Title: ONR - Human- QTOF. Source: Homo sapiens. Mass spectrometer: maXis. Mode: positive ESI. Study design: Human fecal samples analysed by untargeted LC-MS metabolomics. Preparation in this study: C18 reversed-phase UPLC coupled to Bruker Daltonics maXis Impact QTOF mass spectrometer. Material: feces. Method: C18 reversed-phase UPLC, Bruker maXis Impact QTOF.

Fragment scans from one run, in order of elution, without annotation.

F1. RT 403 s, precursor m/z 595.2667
273.184 9
355.183 15
415.206 24
475.227 27
476.229 10
535.247 42
536.250 14
537.262 9
537.293 9
595.265 100

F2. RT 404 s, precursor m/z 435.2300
315.190 25
351.126 55
369.137 54
375.210 32
387.147 83
388.150 16
405.158 100
406.161 20
423.168 41
435.230 33

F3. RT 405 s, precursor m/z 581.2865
201.162 32
341.205 20
401.226 34
403.206 19
461.246 48
463.226 31
521.266 71
522.269 23
523.246 50
581.286 100

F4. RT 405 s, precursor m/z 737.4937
297.182 1
301.151 3
302.152 1
302.207 1
320.219 1
679.286 2
681.337 1
734.466 3
735.475 11
737.494 100

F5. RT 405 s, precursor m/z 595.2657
355.183 16
415.205 23
416.208 8
475.226 28
476.230 8
477.281 7
535.246 46
536.251 15
537.295 13
595.265 100

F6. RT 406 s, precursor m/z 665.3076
365.204 9
425.225 11
485.244 19
545.266 29
546.271 8
547.279 9
605.286 52
606.289 18
607.301 18
665.306 100

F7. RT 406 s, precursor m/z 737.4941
301.153 1
302.210 1
318.202 1
320.218 1
371.159 1
592.364 1
679.285 1
734.465 1
735.477 6
737.493 100

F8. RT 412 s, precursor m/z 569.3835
89.059 5
133.084 4
155.068 5
199.167 100
200.171 12
449.246 3
507.251 2
507.285 2
509.268 7
567.304 5

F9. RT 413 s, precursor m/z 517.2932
341.202 4
363.159 9
364.160 2
401.227 5
459.288 12
460.297 2
461.247 8
462.246 1
515.351 6
517.293 100

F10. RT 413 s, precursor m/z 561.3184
119.084 4
131.084 4
145.100 10
159.116 7
173.129 4
201.162 34
202.166 8
503.311 11
559.375 10
561.319 100

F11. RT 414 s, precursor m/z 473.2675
100.074 5
119.084 5
251.124 7
319.134 27
403.195 6
410.216 5
415.264 12
426.209 7
471.326 19
473.268 100

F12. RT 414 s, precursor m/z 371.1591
81.070 3
91.054 13
92.057 3
105.068 3
136.920 5
171.009 4
185.025 4
255.227 13
346.213 5
371.160 100

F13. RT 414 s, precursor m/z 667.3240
339.153 20
371.159 18
487.262 18
489.241 15
547.281 33
549.265 19
607.302 51
608.305 18
609.282 43
667.324 100

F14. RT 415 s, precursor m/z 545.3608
89.058 2
119.085 1
133.085 2
145.099 1
147.114 1
503.314 3
504.314 1
542.314 1
543.309 3
545.360 100

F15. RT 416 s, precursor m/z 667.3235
227.177 14
339.154 15
371.159 17
487.262 13
547.282 26
549.262 15
607.302 46
608.305 13
609.284 27
667.321 100

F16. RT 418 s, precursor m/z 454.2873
95.084 2
155.008 4
216.059 2
239.235 2
282.276 15
283.279 4
313.270 100
314.273 22
391.205 2
451.227 2

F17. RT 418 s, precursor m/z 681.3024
441.221 10
501.241 16
561.258 17
605.343 7
621.282 35
622.287 11
623.336 12
679.369 8
679.409 10
681.302 100

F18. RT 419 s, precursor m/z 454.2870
95.084 3
109.100 2
155.008 5
239.233 3
282.276 18
283.279 4
313.270 100
314.273 24
315.277 3
391.204 2

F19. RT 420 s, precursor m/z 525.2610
339.286 31
343.222 24
345.200 36
403.240 51
405.220 58
463.261 70
465.241 71
466.244 25
523.280 90
525.260 100

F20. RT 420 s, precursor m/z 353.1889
81.069 18
93.069 12
95.084 90
109.099 53
135.116 10
151.146 100
291.189 25
293.169 67
351.209 19
353.190 62

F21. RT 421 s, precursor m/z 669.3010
227.177 53
228.181 10
369.199 6
429.220 11
489.240 14
549.261 31
550.263 9
609.280 59
610.283 20
669.300 100

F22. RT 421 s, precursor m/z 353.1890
81.070 22
95.084 88
109.100 51
151.146 100
152.149 12
191.177 11
291.189 23
293.168 74
351.210 19
353.190 78

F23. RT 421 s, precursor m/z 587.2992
95.083 16
133.097 13
145.098 18
155.067 15
157.100 14
159.116 11
171.115 18
227.176 100
228.180 11
585.361 26

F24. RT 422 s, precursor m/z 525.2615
203.177 28
343.219 32
345.199 31
403.241 66
405.220 40
463.260 86
464.264 21
465.240 53
523.281 100
525.260 56

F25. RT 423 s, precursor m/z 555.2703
133.099 12
159.115 13
177.126 31
319.148 8
375.208 12
435.229 24
495.251 65
496.254 15
553.293 12
555.270 100

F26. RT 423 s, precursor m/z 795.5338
467.200 5
468.203 1
713.306 1
714.310 1
731.320 1
737.375 1
792.460 1
793.463 2
793.961 1
795.533 100

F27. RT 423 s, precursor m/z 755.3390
575.275 4
633.316 7
635.299 5
693.338 14
694.338 5
695.317 13
696.321 5
753.358 35
753.487 100
755.337 27

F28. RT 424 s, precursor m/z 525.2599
147.114 23
203.176 32
345.200 51
403.241 27
405.219 69
463.260 36
465.239 90
466.243 23
523.279 39
525.260 100

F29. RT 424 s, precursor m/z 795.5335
89.058 1
133.084 2
177.109 1
467.199 5
468.205 1
713.310 1
792.452 1
793.467 2
793.967 1
795.533 100

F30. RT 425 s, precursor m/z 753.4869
313.214 1
633.317 1
635.299 1
693.337 3
694.337 1
695.317 2
696.318 1
713.311 1
751.342 1
753.487 100

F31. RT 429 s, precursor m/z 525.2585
133.099 16
147.114 23
203.176 30
285.178 16
345.198 35
405.218 51
406.221 15
465.238 87
466.241 25
525.258 100

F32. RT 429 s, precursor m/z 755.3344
253.191 20
313.211 8
575.274 9
635.294 17
636.297 7
695.314 41
696.318 17
753.355 6
753.484 6
755.334 100

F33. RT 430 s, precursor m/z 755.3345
253.191 25
313.212 9
515.254 6
575.274 10
635.294 20
636.299 7
695.314 43
696.318 18
753.355 9
755.334 100

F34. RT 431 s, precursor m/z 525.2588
104.105 21
184.070 100
203.176 23
345.198 27
405.218 43
463.259 31
465.238 70
522.301 26
523.282 38
525.259 71

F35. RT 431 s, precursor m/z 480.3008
104.105 72
124.997 29
181.022 17
184.070 68
240.095 19
339.284 100
340.288 23
419.234 16
478.276 35
478.777 16

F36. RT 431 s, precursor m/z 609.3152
229.192 23
429.253 19
431.235 28
489.273 33
491.254 37
549.294 56
550.297 18
551.274 61
607.299 18
609.315 100

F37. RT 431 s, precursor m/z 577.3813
89.058 23
121.063 7
133.083 22
177.109 12
297.240 5
451.222 7
574.352 11
575.277 37
575.335 23
577.384 100

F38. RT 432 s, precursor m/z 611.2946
229.192 20
371.214 20
431.233 34
489.274 18
491.254 45
549.294 29
551.274 67
552.277 21
609.316 44
611.293 100

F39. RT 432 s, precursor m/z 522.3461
104.105 21
184.070 100
203.176 15
343.219 14
345.198 10
403.239 25
405.219 15
463.259 42
465.240 23
522.345 17

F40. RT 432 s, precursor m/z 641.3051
203.140 20
521.263 22
561.388 79
562.392 27
581.283 55
638.365 34
638.866 20
639.363 51
639.697 21
641.305 100

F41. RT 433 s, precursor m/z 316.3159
95.084 13
98.973 9
109.099 9
254.243 12
254.279 8
268.296 61
269.301 8
280.296 22
298.306 100
299.311 14

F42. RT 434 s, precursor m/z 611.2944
229.192 16
371.214 21
431.234 32
491.254 43
492.257 13
549.296 14
551.274 68
552.277 21
609.315 21
611.294 100

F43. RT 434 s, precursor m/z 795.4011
89.058 1
133.084 3
177.108 3
385.175 2
694.467 1
735.352 2
792.452 6
792.958 5
793.514 21
795.402 100

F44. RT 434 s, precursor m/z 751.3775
133.084 3
385.172 3
386.176 4
693.333 5
695.316 4
748.362 3
748.428 9
748.930 8
749.437 14
751.377 100

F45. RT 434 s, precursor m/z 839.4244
133.083 3
719.351 3
721.330 6
779.373 4
781.351 13
782.355 4
836.477 7
836.981 4
837.487 9
839.426 100

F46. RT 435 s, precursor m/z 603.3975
89.057 2
133.083 5
147.115 3
177.109 2
229.192 4
341.300 3
487.257 4
547.277 5
601.382 9
603.398 100

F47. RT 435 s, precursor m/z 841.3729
279.209 8
339.229 5
661.311 4
721.332 10
722.336 4
781.351 24
782.359 10
837.989 5
839.429 100
841.373 78

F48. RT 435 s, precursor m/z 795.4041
89.058 2
133.084 5
177.110 3
735.342 2
791.472 2
791.978 6
792.460 9
792.959 6
793.515 17
795.404 100

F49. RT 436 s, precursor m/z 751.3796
133.084 6
177.110 4
385.175 7
386.178 5
693.339 6
747.951 4
748.434 11
748.935 10
749.438 18
751.380 100

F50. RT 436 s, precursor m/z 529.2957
89.058 33
133.098 26
159.115 26
173.131 40
229.191 41
490.305 100
490.806 39
526.334 79
526.834 46
527.322 30

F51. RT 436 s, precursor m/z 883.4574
89.058 3
133.084 5
782.524 3
879.529 8
880.028 11
880.525 8
881.026 4
881.407 4
881.518 10
883.456 100

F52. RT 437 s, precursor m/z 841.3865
279.212 11
339.234 8
661.322 7
721.345 13
722.349 5
781.364 32
782.368 14
838.005 4
839.442 41
841.385 100

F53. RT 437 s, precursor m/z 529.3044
89.060 28
133.088 25
159.117 19
229.197 21
341.305 33
490.312 100
490.815 47
526.342 68
526.843 52
527.341 27

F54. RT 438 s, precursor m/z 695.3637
133.087 12
515.301 14
517.276 13
575.321 24
577.302 19
635.342 45
636.346 18
637.325 30
693.478 21
695.364 100

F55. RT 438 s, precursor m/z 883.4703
133.086 11
703.437 17
703.938 12
704.436 7
879.537 9
880.043 14
880.539 12
881.423 25
881.528 62
883.467 100

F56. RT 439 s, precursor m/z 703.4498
89.061 5
124.083 3
133.088 10
177.116 4
247.212 3
291.238 3
385.187 2
580.683 4
581.019 3
703.449 100

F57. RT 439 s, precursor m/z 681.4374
89.061 4
133.089 8
166.093 3
177.116 5
341.222 4
359.234 4
385.187 4
678.428 2
679.436 3
681.436 100

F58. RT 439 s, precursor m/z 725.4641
89.061 6
133.089 10
144.080 4
177.116 5
385.187 88
386.191 22
387.187 6
610.039 4
667.343 9
725.462 100

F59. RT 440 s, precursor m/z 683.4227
89.062 5
133.089 10
144.081 3
177.116 4
247.212 3
341.222 3
385.189 3
681.438 89
681.746 4
683.417 100

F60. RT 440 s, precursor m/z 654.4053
89.062 4
133.090 8
144.080 3
177.116 5
451.242 3
651.362 5
652.057 4
652.391 6
652.728 3
654.400 100
